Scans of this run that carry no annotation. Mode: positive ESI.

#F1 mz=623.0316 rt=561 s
623.0319;100 | 540.0036;82 | 477.9854;34 | 558.0146;25 | 393.9641;17 | 475.9905;16 | 455.9818;15 | 541.0060;13 | 415.9662;12 | 331.9455;11 | 413.9702;11 | 351.9522;7 | 457.9772;5 | 353.9470;5 | 289.9322;5 | 269.9229;5 | 478.9844;4 | 373.9549;4

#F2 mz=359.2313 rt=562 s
359.2328;100 | 357.1904;19 | 184.8720;8 | 357.2485;6 | 247.1227;6 | 171.0965;5

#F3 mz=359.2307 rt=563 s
359.2324;100 | 357.1942;12 | 133.9536;5 | 119.0586;5 | 109.0391;5 | 220.1259;4

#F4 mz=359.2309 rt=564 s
359.2289;100 | 357.1993;25 | 132.9659;9 | 190.8827;6 | 74.9072;5

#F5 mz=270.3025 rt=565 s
270.3034;100 | 186.2030;54 | 226.2365;19 | 187.2067;7 | 69.0414;6 | 217.1255;6 | 268.2463;5

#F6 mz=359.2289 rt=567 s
359.2299;100 | 357.1961;22 | 184.8733;8 | 268.0865;5 | 168.1177;5 | 315.1809;5

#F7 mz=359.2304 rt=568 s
359.2306;100 | 357.1944;14 | 90.9472;7 | 268.0905;6 | 147.0611;4

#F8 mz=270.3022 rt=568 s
270.3027;100 | 186.2036;49 | 226.2384;18 | 142.1369;5 | 230.1254;5 | 204.0465;4

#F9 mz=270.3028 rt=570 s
270.3029;100 | 186.2028;29 | 226.2359;14 | 230.1213;7 | 174.9713;5 | 100.0497;5 | 83.0528;5 | 158.1710;4 | 213.1552;4

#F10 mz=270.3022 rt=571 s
270.3021;100 | 186.2016;48 | 226.2400;27 | 254.2301;8 | 149.0466;7 | 230.1310;6 | 268.2508;6

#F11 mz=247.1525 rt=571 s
124.0627;100 | 148.0652;29 | 135.9465;20 | 146.9438;7 | 125.0655;6 | 230.8500;5

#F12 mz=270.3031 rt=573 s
270.3032;100 | 186.2032;36 | 226.2347;10 | 102.1017;7 | 230.1231;6 | 187.2097;5 | 142.1375;5 | 228.2225;4 | 268.2470;4

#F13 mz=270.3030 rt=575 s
270.3031;100 | 186.2032;44 | 187.2058;9 | 226.2320;9 | 227.2368;6 | 254.2355;6 | 268.2444;5 | 148.0661;5

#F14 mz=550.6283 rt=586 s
550.6267;100 | 158.9448;4 | 547.3737;3 | 160.9427;3 | 299.0435;2 | 355.0619;2 | 485.2079;2

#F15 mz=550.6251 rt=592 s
550.6276;100 | 298.3376;3 | 158.9475;2 | 415.2055;2

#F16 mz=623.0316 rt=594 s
623.0315;100 | 540.0048;88 | 477.9832;26 | 558.0172;21 | 393.9630;18 | 455.9840;15 | 475.9915;14 | 415.9701;12 | 413.9695;10 | 541.0065;8 | 351.9503;7 | 289.9274;7 | 331.9488;6 | 269.9256;5 | 457.9767;5 | 352.9345;4 | 291.9283;4 | 367.2523;4 | 621.4161;4 | 478.9903;4 | 349.9572;4 | 559.0104;4 | 373.9550;4

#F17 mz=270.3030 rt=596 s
270.3025;100 | 186.2019;32 | 226.2384;12 | 187.2079;8 | 102.1028;3 | 148.0649;3 | 97.0751;2 | 227.2454;2

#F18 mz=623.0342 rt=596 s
623.0295;100 | 540.0040;90 | 477.9865;34 | 558.0162;26 | 393.9617;19 | 475.9884;16 | 455.9806;12 | 413.9695;10 | 415.9640;9 | 289.9315;8 | 541.0093;8 | 331.9463;7 | 269.9234;5 | 351.9525;5 | 287.9377;5 | 333.9391;5 | 329.9480;4 | 367.2485;4 | 478.9740;4 | 559.0175;4 | 457.9812;4

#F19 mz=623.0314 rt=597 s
623.0309;100 | 540.0040;73 | 477.9861;23 | 558.0156;18 | 475.9885;13 | 455.9864;12 | 413.9725;11 | 393.9662;11 | 457.9792;10 | 415.9658;9 | 331.9473;8 | 541.0071;7 | 289.9288;4 | 351.9554;4 | 367.2507;4 | 478.9889;4 | 602.0157;4 | 289.9922;4 | 292.9102;4 | 167.9793;4

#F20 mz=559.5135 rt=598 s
559.5154;100 | 557.5016;11 | 158.9446;8 | 226.9368;8 | 222.9574;5 | 325.1186;5 | 216.9062;4

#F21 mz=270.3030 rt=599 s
270.3022;100 | 186.2039;31 | 226.2404;6 | 187.2087;6 | 184.1884;2 | 102.1045;2 | 158.1701;2 | 268.2482;2 | 86.0320;2

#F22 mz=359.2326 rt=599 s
359.2312;100 | 357.1986;19 | 90.9478;11 | 158.9421;9 | 184.8693;5 | 255.0447;4

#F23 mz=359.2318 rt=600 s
359.2330;100 | 357.1960;20 | 90.9488;15 | 158.9433;14 | 226.9379;4 | 223.0822;4 | 283.1559;4

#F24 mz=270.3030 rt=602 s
270.3036;100 | 186.2031;31 | 226.2363;8 | 227.2409;3 | 254.2405;3 | 158.1695;2 | 100.0866;2 | 184.1900;2 | 102.1012;2

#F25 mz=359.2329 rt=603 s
359.2321;100 | 357.1984;27 | 90.9493;12 | 158.9430;11 | 226.9404;5 | 148.0608;5

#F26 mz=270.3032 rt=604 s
270.3023;100 | 186.2029;35 | 184.1861;6 | 226.2398;6 | 187.2051;5 | 158.1670;3 | 268.2501;2

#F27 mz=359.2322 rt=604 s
359.2318;100 | 357.1982;12 | 90.9517;5 | 299.1765;5 | 357.1660;5 | 158.9433;4

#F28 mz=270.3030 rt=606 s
270.3022;100 | 186.2030;32 | 226.2394;7 | 83.0549;5 | 187.2069;5 | 227.2392;3 | 254.2342;3 | 268.2515;3 | 114.1024;2 | 184.1886;2 | 85.0700;2 | 204.0457;2 | 102.1003;2

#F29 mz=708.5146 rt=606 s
607.3918;100 | 551.3279;88 | 495.2638;80 | 663.4538;67 | 608.3949;36 | 552.3307;34 | 664.4578;33 | 496.2671;28 | 439.1977;15 | 665.4640;9 | 609.4026;8 | 497.2725;4 | 553.3299;4 | 440.1971;2 | 383.1495;2 | 666.4662;2 | 554.3444;2 | 705.4851;2 | 363.1732;2 | 610.4044;2 | 708.5195;1 | 550.9964;1

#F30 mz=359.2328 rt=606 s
359.2326;100 | 90.9477;15 | 158.9429;12 | 357.1973;11 | 357.1540;7 | 226.9328;6 | 315.1821;6 | 171.0982;3

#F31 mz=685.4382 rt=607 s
685.4370;100 | 684.6556;1

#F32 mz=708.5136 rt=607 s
551.3273;100 | 607.3906;96 | 495.2634;80 | 663.4543;76 | 664.4585;42 | 552.3299;41 | 608.3945;38 | 496.2669;25 | 439.1976;17 | 609.3985;9 | 665.4581;7 | 553.3335;6 | 497.2742;5 | 440.2031;4 | 708.5117;3 | 383.1334;2 | 363.1618;1 | 498.2646;1

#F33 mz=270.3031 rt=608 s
270.3023;100 | 186.2024;37 | 226.2372;6 | 187.2092;5 | 184.1873;3 | 268.2456;2 | 268.1498;2 | 172.1494;2 | 102.1021;2 | 86.0693;2 | 83.0563;2 | 227.2416;2 | 85.0737;2 | 256.2473;2

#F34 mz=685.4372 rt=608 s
685.4363;100

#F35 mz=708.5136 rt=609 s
607.3908;100 | 551.3269;99 | 495.2625;82 | 663.4537;76 | 608.3937;42 | 552.3303;37 | 664.4587;34 | 496.2655;26 | 439.1996;16 | 609.3962;9 | 665.4603;9 | 553.3342;6 | 440.2048;5 | 497.2698;3 | 708.5095;3 | 383.1323;2 | 610.4057;1

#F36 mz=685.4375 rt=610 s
685.4373;100

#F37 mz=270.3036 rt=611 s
270.3034;100 | 186.2034;30 | 226.2381;4 | 187.2060;3 | 184.1855;3 | 102.1025;2 | 85.0715;2 | 185.1901;1 | 253.0884;1

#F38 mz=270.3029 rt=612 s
270.3025;100 | 186.2029;40 | 226.2383;10 | 187.2077;6 | 102.1011;3 | 148.0650;3 | 85.0703;2 | 184.1850;2 | 69.0371;2 | 227.2406;2 | 204.0460;2 | 85.0364;2 | 114.1054;2

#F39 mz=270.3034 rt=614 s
270.3032;100 | 186.2037;40 | 226.2384;5 | 184.1863;4 | 230.1249;3 | 227.2463;3 | 254.2309;3 | 187.2070;3 | 85.0731;2 | 184.0968;2 | 102.1004;2

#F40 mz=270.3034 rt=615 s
270.3033;100 | 186.2029;31 | 226.2352;11 | 184.1872;5 | 187.2066;3 | 230.1276;3 | 254.2350;2 | 102.1012;2 | 97.0720;2 | 268.2499;2 | 69.0386;2 | 100.0525;1 | 227.2355;1 | 203.0454;1

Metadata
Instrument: maXis
Sample: run type: pooled QC; method: C18 reversed phase, ESI, maXis Q-TOF
Study: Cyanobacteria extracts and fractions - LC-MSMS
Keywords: Cyanobacteria
